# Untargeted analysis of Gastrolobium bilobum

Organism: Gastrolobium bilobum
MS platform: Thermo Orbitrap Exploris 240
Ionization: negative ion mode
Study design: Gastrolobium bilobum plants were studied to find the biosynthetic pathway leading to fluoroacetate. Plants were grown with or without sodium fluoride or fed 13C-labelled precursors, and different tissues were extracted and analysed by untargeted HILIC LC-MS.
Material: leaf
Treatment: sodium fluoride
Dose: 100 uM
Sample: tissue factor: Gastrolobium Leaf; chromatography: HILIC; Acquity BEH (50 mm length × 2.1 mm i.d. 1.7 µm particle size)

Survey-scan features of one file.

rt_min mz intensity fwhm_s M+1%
0.17 63.0440 9.8e4 1 -
0.17 191.0561 9.7e4 1 -
0.17 191.0197 9.4e4 2 -
0.17 376.0764 8.9e4 1 -
0.17 432.3334 8.8e4 1 -
0.17 303.1713 8.7e4 1 -
0.17 540.2718 8.2e4 1 -
0.17 219.9501 8.1e4 1 -
0.17 511.3274 7.7e4 1 -
0.17 556.4582 7.7e4 1 -
0.17 599.3813 7.3e4 1 -
0.17 263.1653 7.0e4 1 -
0.17 117.9287 6.6e4 2 -
0.17 158.9755 6.0e4 2 -
0.17 301.0290 5.9e4 1 -
0.17 131.0350 5.6e4 1 -
0.17 145.9418 5.5e4 2 -
0.17 382.3327 4.7e5 1 -
0.17 346.1197 3.5e5 1 20
0.17 325.1842 3.5e5 1 18
0.17 80.9748 3.4e5 2 -
0.17 195.1391 3.0e5 1 -
0.17 101.9337 2.9e5 2 -
0.17 395.2440 2.4e5 1 18
0.17 340.1667 2.4e5 1 -
0.17 412.1922 2.3e5 1 -
0.17 580.3393 2.0e5 1 43
0.17 328.0763 1.8e5 1 -
0.17 528.0879 1.8e5 1 -
0.17 530.0859 1.6e5 1 -
0.17 384.1658 1.4e5 1 -
0.17 63.9926 1.4e5 2 -
0.17 277.1844 1.3e5 1 -
0.17 291.2000 1.2e5 2 -
0.17 372.3039 1.2e5 1 -
0.17 82.9719 1.2e5 2 -
0.17 399.3227 1.2e5 1 -
0.17 294.1794 1.2e5 1 -
0.17 80.9168 1.1e5 1 -
0.17 360.1356 1.1e5 1 -
